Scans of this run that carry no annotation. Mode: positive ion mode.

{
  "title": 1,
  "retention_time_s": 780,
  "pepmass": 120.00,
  "mz_array": [51.023, 53.039, 55.055, 56.050, 58.029, 58.065, 59.061, 59.073, 60.045, 62.929, 64.927, 65.039, 67.054, 69.034, 69.070, 79.059, 81.077, 91.059, 93.074, 95.053, 96.049, 98.987, 100.079, 105.046, 105.071, 112.099, 113.107, 118.086],
  "intensity_array": [51, 78, 185, 50, 136, 1000, 245, 746, 770, 173, 77, 111, 157, 89, 67, 168, 129, 225, 51, 81, 57, 105, 310, 66, 95, 71, 50, 624]
}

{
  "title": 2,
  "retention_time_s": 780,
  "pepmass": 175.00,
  "mz_array": [51.023, 53.039, 55.055, 58.065, 59.061, 62.929, 63.929, 64.927, 65.039, 67.054, 69.070, 72.044, 79.059, 81.077, 83.093, 88.028, 91.059, 93.074, 95.053, 95.090, 100.115, 105.035, 105.071, 107.087, 118.086, 135.044, 138.993, 140.991],
  "intensity_array": [180, 147, 420, 243, 251, 933, 147, 450, 240, 252, 187, 206, 166, 470, 515, 159, 429, 141, 186, 398, 198, 214, 152, 135, 671, 254, 1000, 496]
}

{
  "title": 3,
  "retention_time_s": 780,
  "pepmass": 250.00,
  "mz_array": [51.023, 53.039, 55.055, 59.061, 62.929, 65.039, 67.054, 69.070, 77.041, 79.059, 81.077, 91.059, 93.062, 93.074, 95.053, 95.090, 105.046, 105.071, 107.087, 115.054, 121.065, 123.080, 125.006, 128.953, 165.055, 186.050, 203.052, 204.138],
  "intensity_array": [82, 107, 110, 1000, 90, 163, 144, 112, 77, 145, 198, 254, 75, 177, 134, 207, 84, 71, 81, 106, 82, 101, 97, 93, 76, 193, 71, 260]
}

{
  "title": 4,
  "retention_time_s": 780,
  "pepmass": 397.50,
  "mz_array": [55.055, 59.049, 59.061, 69.070, 73.065, 79.059, 89.066, 91.059, 96.085, 114.091, 115.075, 117.091, 128.953, 133.086, 322.249, 331.209, 340.259],
  "intensity_array": [44, 338, 1000, 69, 48, 57, 104, 42, 62, 119, 47, 81, 86, 89, 41, 97, 42]
}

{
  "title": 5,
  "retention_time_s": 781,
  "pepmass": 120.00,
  "mz_array": [51.023, 53.039, 55.055, 56.050, 58.029, 58.065, 59.061, 59.073, 60.045, 62.929, 64.927, 65.039, 67.054, 69.034, 69.070, 79.059, 81.077, 91.059, 93.074, 95.053, 96.049, 98.987, 100.079, 105.046, 105.071, 112.099, 113.107, 118.086],
  "intensity_array": [59, 82, 203, 66, 170, 1000, 263, 753, 830, 163, 88, 122, 153, 79, 82, 172, 136, 257, 58, 80, 60, 103, 347, 57, 89, 68, 60, 693]
}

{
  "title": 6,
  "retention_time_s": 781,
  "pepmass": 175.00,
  "mz_array": [51.023, 53.039, 55.055, 58.065, 59.061, 62.929, 63.929, 64.927, 65.039, 67.054, 69.070, 72.044, 79.059, 81.077, 83.093, 88.028, 91.059, 93.074, 95.053, 95.090, 100.115, 105.035, 105.071, 118.086, 125.006, 135.044, 138.993, 140.991],
  "intensity_array": [216, 158, 397, 215, 256, 1000, 151, 443, 246, 238, 187, 187, 182, 427, 509, 160, 425, 158, 187, 379, 217, 194, 154, 630, 232, 254, 881, 396]
}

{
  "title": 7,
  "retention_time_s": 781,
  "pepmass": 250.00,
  "mz_array": [51.023, 53.039, 55.055, 59.061, 62.929, 65.039, 67.054, 69.070, 79.059, 81.077, 91.059, 93.062, 93.074, 95.053, 95.090, 96.049, 105.046, 106.066, 115.054, 123.080, 125.006, 128.953, 176.143, 186.050, 203.052, 204.138, 221.165, 225.043],
  "intensity_array": [129, 144, 145, 1000, 124, 245, 167, 128, 188, 226, 309, 256, 194, 175, 215, 125, 116, 164, 144, 120, 168, 119, 123, 358, 128, 824, 151, 127]
}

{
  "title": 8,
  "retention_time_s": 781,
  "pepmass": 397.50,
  "mz_array": [55.055, 59.049, 59.061, 69.070, 73.065, 79.059, 89.066, 91.059, 96.085, 114.091, 115.075, 117.091, 128.953, 133.086, 177.112, 322.249, 331.209, 340.259],
  "intensity_array": [43, 317, 1000, 64, 71, 65, 119, 44, 61, 117, 53, 81, 88, 108, 45, 43, 101, 44]
}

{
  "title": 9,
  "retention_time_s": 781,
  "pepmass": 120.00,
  "mz_array": [51.023, 53.039, 55.055, 56.050, 58.029, 58.065, 59.061, 59.073, 60.045, 62.929, 64.927, 65.039, 67.054, 69.034, 69.070, 79.059, 81.077, 91.059, 94.046, 95.053, 96.049, 98.987, 100.079, 105.046, 105.071, 112.099, 113.107, 118.086],
  "intensity_array": [54, 67, 185, 53, 148, 1000, 262, 791, 771, 196, 89, 121, 138, 73, 73, 154, 123, 227, 65, 81, 50, 97, 294, 55, 81, 66, 51, 633]
}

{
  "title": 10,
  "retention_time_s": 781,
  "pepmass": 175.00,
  "mz_array": [51.023, 53.039, 55.055, 58.065, 59.061, 62.929, 63.929, 64.927, 65.039, 67.054, 69.070, 72.044, 79.059, 81.077, 83.093, 88.027, 91.059, 93.074, 95.053, 95.090, 100.115, 105.035, 105.071, 118.086, 125.006, 135.044, 138.993, 140.991],
  "intensity_array": [301, 204, 538, 308, 332, 1000, 210, 498, 330, 340, 264, 227, 223, 520, 585, 244, 516, 208, 250, 428, 221, 256, 200, 779, 325, 349, 856, 367]
}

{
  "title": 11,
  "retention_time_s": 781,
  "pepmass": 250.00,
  "mz_array": [51.023, 53.039, 55.054, 59.061, 62.929, 65.039, 66.046, 67.054, 78.039, 79.059, 81.077, 91.059, 92.055, 93.061, 93.074, 95.053, 95.090, 96.049, 106.066, 115.054, 125.006, 176.143, 186.050, 203.052, 204.138, 205.142, 221.165, 225.043],
  "intensity_array": [90, 91, 77, 571, 82, 169, 113, 93, 76, 105, 116, 170, 87, 270, 111, 99, 115, 127, 171, 77, 102, 149, 214, 85, 1000, 135, 189, 128]
}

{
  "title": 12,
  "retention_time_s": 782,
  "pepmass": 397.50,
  "mz_array": [55.055, 59.049, 59.061, 69.070, 73.065, 79.059, 89.066, 91.059, 96.085, 114.091, 115.075, 117.091, 128.953, 133.086, 177.112, 322.249, 331.209, 340.259],
  "intensity_array": [41, 291, 1000, 63, 87, 56, 157, 44, 64, 121, 50, 76, 83, 139, 55, 47, 101, 51]
}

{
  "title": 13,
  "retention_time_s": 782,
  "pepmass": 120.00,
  "mz_array": [51.023, 53.039, 55.055, 56.050, 58.029, 58.065, 59.049, 59.061, 59.073, 60.045, 62.929, 64.927, 65.039, 67.054, 69.034, 69.070, 79.059, 81.077, 91.059, 94.046, 95.053, 96.049, 98.987, 100.079, 105.046, 105.071, 112.099, 118.086],
  "intensity_array": [56, 78, 193, 55, 158, 1000, 55, 257, 759, 816, 178, 83, 136, 141, 85, 63, 164, 135, 225, 81, 76, 55, 88, 325, 52, 72, 56, 586]
}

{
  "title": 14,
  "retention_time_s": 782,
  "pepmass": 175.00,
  "mz_array": [51.023, 53.039, 55.054, 58.065, 59.061, 62.929, 63.929, 64.927, 65.039, 67.054, 69.070, 72.044, 79.059, 81.077, 83.093, 88.027, 91.059, 93.074, 95.053, 95.090, 100.115, 105.035, 105.071, 118.086, 125.006, 135.044, 138.993, 140.991],
  "intensity_array": [221, 160, 400, 219, 271, 561, 161, 283, 237, 229, 171, 151, 171, 340, 492, 211, 385, 135, 186, 290, 222, 191, 142, 634, 251, 236, 1000, 445]
}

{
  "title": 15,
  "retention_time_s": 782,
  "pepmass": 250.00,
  "mz_array": [51.023, 53.039, 55.055, 59.061, 62.929, 65.039, 66.046, 67.054, 78.039, 79.059, 81.077, 91.059, 92.055, 93.062, 93.074, 95.053, 95.090, 96.049, 106.066, 115.054, 125.006, 176.143, 186.050, 203.052, 204.138, 205.142, 221.165, 225.043],
  "intensity_array": [62, 60, 53, 368, 53, 143, 107, 67, 74, 72, 78, 143, 82, 275, 82, 72, 79, 113, 166, 59, 73, 161, 150, 54, 1000, 138, 202, 139]
}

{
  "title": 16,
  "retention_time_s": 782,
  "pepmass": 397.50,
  "mz_array": [55.055, 59.049, 59.061, 69.070, 73.065, 79.059, 87.050, 89.066, 91.059, 96.085, 114.091, 115.075, 117.091, 128.953, 133.086, 177.112, 322.249, 331.209, 340.259],
  "intensity_array": [45, 253, 1000, 72, 88, 66, 40, 173, 49, 66, 126, 49, 68, 93, 157, 69, 46, 78, 44]
}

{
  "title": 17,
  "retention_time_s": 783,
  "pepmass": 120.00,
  "mz_array": [53.039, 55.055, 58.029, 58.065, 59.049, 59.061, 59.073, 60.045, 62.929, 64.927, 65.039, 67.054, 69.034, 69.070, 79.059, 81.077, 91.059, 93.074, 94.046, 95.053, 96.049, 98.987, 100.079, 105.046, 105.071, 112.099, 113.107, 118.086],
  "intensity_array": [69, 188, 139, 1000, 54, 230, 768, 844, 138, 78, 136, 133, 72, 67, 167, 115, 227, 56, 95, 80, 56, 105, 312, 58, 82, 60, 61, 641]
}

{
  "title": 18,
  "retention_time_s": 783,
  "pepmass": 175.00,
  "mz_array": [51.023, 53.039, 55.055, 58.065, 59.061, 62.929, 63.929, 64.927, 65.039, 67.054, 69.070, 72.044, 79.059, 81.077, 83.093, 88.028, 91.059, 93.074, 95.053, 95.090, 100.115, 105.035, 105.071, 118.086, 125.006, 135.044, 138.993, 140.991],
  "intensity_array": [240, 177, 442, 250, 305, 702, 172, 347, 267, 255, 201, 212, 202, 386, 658, 278, 475, 202, 242, 323, 254, 240, 184, 752, 258, 330, 1000, 417]
}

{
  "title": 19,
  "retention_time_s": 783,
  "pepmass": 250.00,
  "mz_array": [51.023, 53.039, 55.055, 59.061, 65.039, 66.047, 67.054, 78.039, 79.059, 81.077, 91.059, 92.055, 93.062, 93.074, 95.053, 95.090, 96.049, 105.046, 106.066, 115.054, 117.057, 125.006, 176.143, 186.050, 204.138, 205.142, 221.165, 225.043],
  "intensity_array": [66, 72, 62, 337, 153, 123, 62, 80, 74, 76, 145, 91, 305, 90, 70, 76, 123, 55, 180, 55, 49, 52, 160, 117, 1000, 131, 203, 150]
}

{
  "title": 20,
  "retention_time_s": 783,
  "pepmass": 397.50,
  "mz_array": [55.055, 59.049, 59.061, 69.070, 73.065, 79.059, 87.050, 89.066, 91.059, 96.085, 99.047, 114.091, 115.075, 117.091, 128.953, 133.086, 177.112, 322.249, 331.209, 340.259],
  "intensity_array": [40, 230, 1000, 67, 78, 60, 42, 164, 50, 60, 52, 118, 53, 62, 93, 153, 73, 46, 67, 44]
}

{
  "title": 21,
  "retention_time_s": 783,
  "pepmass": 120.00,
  "mz_array": [50.015, 53.039, 55.055, 56.050, 58.029, 58.065, 59.049, 59.061, 59.073, 60.045, 62.929, 64.927, 65.039, 67.054, 69.034, 69.070, 79.059, 81.077, 91.059, 94.046, 95.053, 98.988, 100.079, 105.046, 105.071, 112.099, 113.107, 118.086],
  "intensity_array": [48, 73, 182, 62, 151, 1000, 60, 249, 817, 825, 196, 85, 118, 150, 73, 62, 157, 131, 229, 99, 84, 100, 300, 54, 73, 74, 54, 630]
}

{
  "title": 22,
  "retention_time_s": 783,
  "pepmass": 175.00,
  "mz_array": [51.023, 53.039, 55.055, 58.065, 59.061, 62.929, 63.929, 64.927, 65.039, 67.054, 69.070, 72.044, 79.059, 81.077, 83.093, 88.028, 91.059, 93.074, 95.053, 95.090, 100.115, 105.035, 105.071, 118.086, 125.006, 135.044, 138.993, 140.991],
  "intensity_array": [208, 182, 466, 261, 324, 890, 182, 392, 252, 226, 184, 203, 165, 357, 607, 284, 441, 170, 217, 272, 241, 222, 140, 717, 170, 301, 1000, 466]
}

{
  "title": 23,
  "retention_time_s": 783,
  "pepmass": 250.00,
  "mz_array": [51.023, 53.039, 55.055, 59.061, 65.039, 66.047, 67.054, 69.070, 78.039, 79.059, 81.077, 91.059, 92.055, 93.062, 93.074, 95.053, 95.090, 96.049, 106.066, 115.054, 119.049, 128.953, 176.143, 186.050, 204.138, 205.142, 221.165, 225.043],
  "intensity_array": [65, 73, 61, 317, 158, 104, 62, 58, 86, 80, 77, 155, 78, 274, 105, 81, 76, 112, 164, 62, 59, 68, 158, 102, 1000, 146, 196, 155]
}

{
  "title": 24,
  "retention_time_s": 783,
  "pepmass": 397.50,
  "mz_array": [55.055, 59.049, 59.061, 69.070, 73.065, 79.059, 81.077, 87.050, 89.066, 91.059, 96.085, 99.047, 114.091, 115.075, 117.091, 119.049, 128.953, 133.086, 177.112, 260.113, 322.249, 331.209, 340.259],
  "intensity_array": [42, 198, 1000, 61, 67, 62, 47, 41, 152, 54, 64, 74, 116, 55, 50, 45, 80, 136, 64, 61, 44, 50, 41]
}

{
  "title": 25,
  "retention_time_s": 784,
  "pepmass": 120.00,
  "mz_array": [50.015, 53.039, 55.054, 56.050, 58.029, 58.065, 59.061, 59.073, 60.045, 62.929, 64.927, 65.039, 67.054, 69.034, 69.070, 79.059, 81.077, 91.059, 94.046, 95.053, 96.049, 98.987, 100.079, 105.046, 105.071, 112.099, 113.107, 118.086],
  "intensity_array": [54, 75, 183, 55, 144, 1000, 270, 777, 734, 183, 75, 126, 130, 73, 65, 146, 118, 225, 106, 90, 51, 105, 313, 53, 67, 52, 51, 660]
}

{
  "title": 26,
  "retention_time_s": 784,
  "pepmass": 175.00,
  "mz_array": [51.023, 53.039, 55.054, 58.065, 59.061, 62.929, 63.929, 64.927, 65.039, 67.054, 69.070, 72.044, 79.059, 81.077, 83.093, 88.027, 91.059, 93.074, 95.053, 95.090, 100.115, 105.035, 105.071, 107.087, 118.086, 135.044, 138.993, 140.991],
  "intensity_array": [207, 181, 494, 280, 303, 1000, 175, 460, 264, 249, 163, 183, 180, 320, 635, 344, 405, 177, 189, 239, 232, 186, 160, 154, 695, 315, 846, 379]
}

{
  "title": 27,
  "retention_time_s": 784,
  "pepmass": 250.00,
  "mz_array": [51.023, 53.039, 55.055, 59.061, 65.039, 66.046, 67.054, 78.039, 79.059, 81.077, 91.059, 92.055, 93.061, 93.074, 95.053, 95.090, 96.049, 106.066, 115.054, 119.049, 128.953, 162.128, 176.143, 186.050, 204.138, 205.142, 221.165, 225.043],
  "intensity_array": [65, 81, 67, 371, 168, 114, 71, 72, 97, 82, 192, 86, 281, 110, 92, 80, 124, 173, 69, 78, 69, 75, 151, 85, 1000, 140, 190, 146]
}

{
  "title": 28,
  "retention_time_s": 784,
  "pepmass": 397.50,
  "mz_array": [55.018, 55.055, 59.049, 59.061, 69.070, 73.065, 79.059, 81.077, 87.050, 89.066, 91.059, 96.085, 99.047, 101.062, 114.091, 115.075, 117.091, 119.049, 128.953, 133.086, 177.112, 260.113, 322.249, 331.209, 340.259],
  "intensity_array": [41, 45, 166, 1000, 69, 51, 70, 69, 41, 131, 69, 68, 105, 43, 126, 62, 48, 59, 100, 130, 53, 98, 50, 49, 52]
}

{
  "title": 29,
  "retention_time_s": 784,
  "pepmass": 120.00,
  "mz_array": [50.015, 51.023, 53.039, 55.055, 56.050, 58.029, 58.065, 59.049, 59.061, 59.073, 60.045, 62.929, 64.927, 65.039, 67.054, 69.034, 69.070, 79.059, 81.077, 91.059, 94.046, 95.053, 98.988, 100.079, 105.071, 112.100, 113.107, 118.086],
  "intensity_array": [55, 53, 75, 196, 67, 153, 1000, 57, 238, 789, 797, 168, 78, 133, 132, 81, 64, 136, 125, 206, 88, 74, 94, 303, 63, 65, 56, 613]
}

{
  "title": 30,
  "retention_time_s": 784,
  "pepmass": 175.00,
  "mz_array": [51.023, 53.039, 55.055, 58.065, 59.061, 62.929, 63.929, 64.927, 65.039, 67.054, 69.070, 72.044, 79.059, 81.077, 83.093, 88.028, 91.059, 93.074, 95.053, 95.090, 100.115, 105.035, 105.071, 107.087, 118.086, 135.044, 138.993, 140.991],
  "intensity_array": [190, 194, 509, 276, 318, 874, 198, 386, 258, 248, 196, 233, 220, 334, 718, 439, 466, 207, 221, 269, 274, 191, 214, 162, 770, 346, 1000, 435]
}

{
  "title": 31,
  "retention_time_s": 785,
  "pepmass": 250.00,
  "mz_array": [51.023, 53.039, 55.055, 59.061, 65.039, 66.047, 67.054, 79.059, 81.077, 91.059, 92.055, 93.062, 93.074, 95.053, 95.090, 96.049, 105.046, 106.066, 115.054, 119.049, 121.065, 128.953, 176.143, 186.050, 204.138, 205.142, 221.165, 225.043],
  "intensity_array": [92, 113, 101, 484, 215, 116, 92, 132, 118, 278, 97, 279, 172, 160, 124, 131, 100, 181, 100, 104, 89, 97, 176, 107, 1000, 137, 211, 163]
}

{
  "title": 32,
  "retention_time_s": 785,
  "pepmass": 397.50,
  "mz_array": [55.018, 55.055, 59.049, 59.061, 69.070, 79.059, 81.077, 84.087, 89.066, 91.059, 96.085, 99.047, 101.062, 114.091, 115.075, 117.091, 119.049, 128.953, 133.086, 260.113, 322.249, 340.259],
  "intensity_array": [42, 44, 144, 1000, 74, 68, 66, 40, 110, 60, 65, 109, 43, 132, 57, 41, 54, 82, 103, 99, 41, 47]
}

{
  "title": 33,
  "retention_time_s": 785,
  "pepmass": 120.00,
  "mz_array": [50.015, 53.039, 55.055, 56.050, 58.029, 58.065, 59.049, 59.061, 59.073, 60.045, 62.929, 64.927, 65.039, 67.054, 69.034, 69.070, 79.059, 81.077, 91.059, 94.046, 95.053, 96.049, 98.988, 100.079, 105.071, 112.100, 113.107, 118.086],
  "intensity_array": [46, 70, 164, 52, 135, 1000, 45, 262, 757, 691, 239, 112, 112, 122, 56, 60, 147, 98, 171, 64, 67, 47, 109, 276, 67, 60, 57, 607]
}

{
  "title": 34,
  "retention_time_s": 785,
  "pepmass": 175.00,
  "mz_array": [51.023, 53.039, 55.055, 58.065, 59.061, 62.929, 63.929, 64.927, 65.039, 67.054, 69.070, 72.044, 79.059, 81.077, 83.093, 88.028, 91.059, 93.074, 95.053, 95.090, 100.115, 105.035, 105.071, 107.087, 118.086, 135.044, 138.993, 140.991],
  "intensity_array": [172, 165, 465, 256, 288, 707, 170, 347, 265, 232, 171, 213, 206, 316, 697, 451, 384, 183, 193, 226, 244, 154, 179, 166, 777, 321, 1000, 459]
}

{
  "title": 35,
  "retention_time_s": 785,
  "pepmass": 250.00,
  "mz_array": [51.023, 53.039, 55.055, 59.061, 62.929, 65.039, 66.047, 67.054, 79.059, 81.077, 91.059, 93.062, 93.074, 95.053, 95.090, 96.049, 105.046, 106.066, 115.054, 119.049, 121.065, 128.953, 165.055, 176.143, 204.138, 205.142, 221.165, 225.043],
  "intensity_array": [128, 179, 128, 637, 143, 271, 120, 130, 179, 162, 345, 292, 220, 207, 145, 124, 152, 191, 122, 128, 112, 139, 108, 157, 1000, 144, 195, 164]
}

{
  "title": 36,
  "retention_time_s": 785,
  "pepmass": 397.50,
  "mz_array": [55.018, 55.055, 59.049, 59.061, 69.070, 79.059, 81.077, 84.087, 87.050, 89.066, 91.059, 96.085, 99.047, 101.062, 114.091, 115.075, 117.091, 119.049, 128.953, 133.086, 177.112, 260.113, 322.249, 340.259],
  "intensity_array": [46, 50, 128, 1000, 72, 77, 79, 43, 41, 107, 62, 74, 130, 48, 138, 60, 41, 51, 105, 104, 46, 101, 49, 52]
}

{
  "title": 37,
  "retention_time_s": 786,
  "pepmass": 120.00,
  "mz_array": [51.023, 53.039, 55.055, 56.050, 58.029, 58.065, 59.049, 59.061, 59.073, 60.045, 62.929, 64.927, 65.039, 67.054, 69.034, 69.070, 79.059, 81.077, 91.059, 94.046, 95.053, 96.049, 98.987, 100.079, 105.071, 112.099, 113.107, 118.086],
  "intensity_array": [50, 72, 174, 53, 132, 1000, 56, 246, 778, 721, 177, 82, 99, 131, 67, 65, 142, 110, 179, 66, 67, 54, 99, 283, 74, 59, 51, 649]
}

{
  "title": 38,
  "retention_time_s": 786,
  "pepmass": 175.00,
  "mz_array": [51.023, 53.039, 55.055, 57.070, 58.065, 59.061, 62.929, 63.929, 64.927, 65.039, 67.054, 72.044, 79.059, 81.077, 83.093, 88.028, 91.059, 93.074, 95.053, 95.090, 100.115, 105.035, 105.071, 107.087, 118.086, 135.044, 138.993, 140.991],
  "intensity_array": [204, 157, 511, 160, 276, 337, 1000, 186, 464, 294, 240, 200, 192, 309, 674, 510, 396, 194, 212, 232, 233, 151, 191, 169, 716, 323, 792, 380]
}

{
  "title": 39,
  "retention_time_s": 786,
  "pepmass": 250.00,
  "mz_array": [51.023, 53.039, 55.055, 59.061, 62.929, 65.039, 67.054, 69.070, 77.041, 79.059, 81.077, 91.059, 93.061, 93.074, 95.053, 95.090, 105.046, 106.066, 107.087, 115.054, 121.065, 128.953, 165.055, 176.143, 204.138, 205.142, 221.165, 225.043],
  "intensity_array": [151, 226, 183, 892, 138, 311, 161, 137, 128, 221, 201, 437, 285, 268, 266, 180, 194, 196, 135, 163, 139, 160, 136, 164, 1000, 136, 208, 183]
}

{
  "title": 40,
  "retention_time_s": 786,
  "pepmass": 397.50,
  "mz_array": [55.018, 55.055, 59.061, 69.070, 79.059, 81.077, 84.087, 87.050, 89.066, 91.059, 96.085, 99.047, 101.062, 114.091, 115.075, 119.049, 128.953, 133.086, 177.112, 216.123, 260.113, 322.249, 340.259],
  "intensity_array": [46, 47, 1000, 73, 71, 79, 45, 53, 122, 55, 63, 133, 54, 129, 64, 43, 94, 117, 59, 93, 75, 49, 43]
}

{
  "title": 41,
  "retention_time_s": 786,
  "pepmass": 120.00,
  "mz_array": [50.015, 53.039, 55.055, 56.050, 58.029, 58.065, 59.049, 59.061, 59.073, 60.045, 62.929, 64.927, 65.039, 67.054, 69.034, 69.070, 79.059, 81.077, 91.059, 94.046, 95.053, 96.049, 98.987, 100.079, 105.046, 105.071, 112.099, 118.086],
  "intensity_array": [55, 68, 179, 55, 152, 1000, 62, 247, 745, 804, 159, 79, 110, 121, 72, 58, 151, 109, 185, 57, 63, 54, 103, 325, 50, 69, 53, 587]
}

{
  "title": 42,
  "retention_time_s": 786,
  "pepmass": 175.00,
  "mz_array": [51.023, 53.039, 55.055, 57.070, 58.065, 59.061, 62.929, 63.929, 64.927, 65.039, 67.054, 69.070, 72.044, 79.059, 81.077, 83.093, 88.028, 91.059, 93.074, 95.053, 95.090, 100.115, 105.071, 107.087, 118.086, 135.044, 138.993, 140.991],
  "intensity_array": [151, 158, 541, 334, 277, 380, 1000, 206, 474, 269, 227, 159, 227, 194, 305, 733, 463, 425, 183, 204, 208, 263, 181, 156, 780, 331, 975, 420]
}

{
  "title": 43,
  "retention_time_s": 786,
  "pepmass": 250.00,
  "mz_array": [51.023, 53.039, 55.055, 57.070, 59.061, 62.929, 65.039, 67.054, 69.070, 77.041, 79.059, 81.077, 91.059, 93.062, 93.074, 95.053, 95.090, 105.046, 106.066, 107.087, 115.054, 121.065, 128.953, 165.055, 176.143, 204.138, 221.165, 225.043],
  "intensity_array": [175, 260, 187, 177, 1000, 304, 342, 184, 157, 141, 267, 229, 498, 247, 331, 321, 201, 218, 168, 149, 178, 143, 171, 161, 140, 829, 177, 158]
}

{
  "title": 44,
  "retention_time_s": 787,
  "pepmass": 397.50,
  "mz_array": [55.018, 55.055, 57.070, 59.061, 62.929, 64.927, 69.070, 73.065, 79.059, 81.077, 84.087, 87.050, 89.066, 91.059, 96.085, 99.047, 101.062, 114.091, 115.075, 123.117, 128.953, 133.086, 177.112, 216.123, 260.113, 322.249, 340.259],
  "intensity_array": [50, 48, 44, 1000, 44, 40, 69, 44, 66, 92, 55, 58, 139, 49, 62, 157, 47, 124, 58, 40, 92, 123, 55, 158, 43, 44, 43]
}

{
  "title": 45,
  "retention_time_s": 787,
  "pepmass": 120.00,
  "mz_array": [53.039, 55.055, 56.050, 58.029, 58.065, 59.049, 59.061, 59.073, 60.045, 62.929, 64.927, 65.039, 67.054, 69.034, 69.070, 79.059, 81.077, 91.059, 94.046, 95.053, 96.049, 98.987, 100.079, 105.071, 112.099, 113.107, 114.091, 118.086],
  "intensity_array": [76, 183, 52, 164, 1000, 61, 244, 738, 846, 137, 66, 107, 131, 82, 67, 156, 131, 201, 61, 76, 57, 104, 315, 68, 62, 56, 53, 596]
}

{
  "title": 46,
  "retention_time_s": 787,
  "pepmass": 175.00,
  "mz_array": [53.039, 55.055, 57.070, 58.065, 59.061, 59.990, 62.929, 63.929, 64.927, 65.039, 67.054, 69.070, 72.044, 79.059, 81.077, 83.093, 88.028, 91.059, 93.074, 95.053, 95.090, 100.115, 105.071, 107.087, 118.086, 135.044, 138.993, 140.991],
  "intensity_array": [153, 447, 576, 251, 292, 181, 874, 158, 424, 228, 195, 144, 185, 170, 250, 670, 403, 365, 170, 183, 161, 248, 167, 142, 754, 270, 1000, 451]
}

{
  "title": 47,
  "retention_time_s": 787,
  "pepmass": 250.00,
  "mz_array": [51.023, 53.039, 55.055, 57.070, 59.061, 62.929, 65.039, 67.054, 69.070, 77.041, 79.059, 81.077, 91.059, 93.062, 93.074, 95.053, 95.090, 101.062, 105.046, 106.066, 107.087, 115.054, 121.065, 128.953, 138.993, 165.055, 204.138, 221.165],
  "intensity_array": [166, 234, 190, 258, 1000, 382, 290, 181, 139, 138, 263, 222, 487, 195, 317, 297, 197, 175, 207, 157, 151, 172, 165, 156, 142, 143, 685, 147]
}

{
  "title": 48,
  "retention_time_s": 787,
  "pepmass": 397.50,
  "mz_array": [55.018, 55.055, 57.070, 59.061, 64.927, 69.070, 73.065, 79.059, 81.077, 84.087, 87.050, 89.066, 91.059, 96.085, 99.047, 101.062, 114.091, 115.075, 123.117, 128.953, 133.086, 177.112, 216.123, 312.108, 322.249],
  "intensity_array": [47, 41, 53, 1000, 41, 59, 60, 69, 91, 60, 66, 163, 42, 60, 180, 55, 108, 68, 45, 79, 151, 68, 228, 58, 43]
}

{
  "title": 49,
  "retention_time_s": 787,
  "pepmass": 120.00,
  "mz_array": [51.023, 53.039, 55.055, 56.050, 58.029, 58.065, 59.049, 59.061, 59.073, 60.045, 62.929, 64.927, 65.039, 67.054, 69.034, 69.070, 79.059, 81.077, 91.059, 94.046, 95.053, 96.049, 98.988, 100.079, 105.071, 112.099, 113.107, 118.086],
  "intensity_array": [45, 70, 175, 62, 141, 1000, 59, 235, 747, 808, 152, 76, 98, 122, 60, 56, 133, 95, 167, 48, 60, 45, 106, 266, 68, 52, 52, 569]
}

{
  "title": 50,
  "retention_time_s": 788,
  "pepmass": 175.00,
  "mz_array": [51.023, 53.039, 55.055, 57.070, 58.065, 59.061, 59.990, 62.929, 63.929, 64.927, 65.039, 67.054, 72.044, 79.059, 81.077, 83.093, 88.028, 91.059, 93.074, 95.053, 95.090, 100.115, 105.071, 118.086, 121.966, 135.044, 138.993, 140.991],
  "intensity_array": [126, 125, 414, 873, 210, 272, 269, 643, 147, 296, 201, 155, 160, 139, 195, 583, 359, 294, 150, 156, 147, 230, 139, 678, 139, 251, 1000, 448]
}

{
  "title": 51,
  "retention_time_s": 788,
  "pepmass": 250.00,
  "mz_array": [51.023, 53.039, 55.055, 57.070, 59.061, 62.929, 64.927, 65.039, 67.054, 69.070, 77.041, 79.059, 81.077, 91.059, 93.062, 93.074, 95.053, 95.090, 101.062, 105.046, 105.071, 107.087, 115.054, 116.053, 121.065, 138.993, 165.055, 204.138],
  "intensity_array": [159, 225, 208, 377, 1000, 339, 161, 292, 183, 140, 137, 274, 231, 489, 149, 321, 302, 220, 217, 197, 135, 151, 198, 161, 171, 162, 172, 508]
}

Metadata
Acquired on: Q Exactive HF-X
Run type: blank
Dataset: MCOH LC-Orbitrap HRMS ESI+ WSOC Dataset
Keywords: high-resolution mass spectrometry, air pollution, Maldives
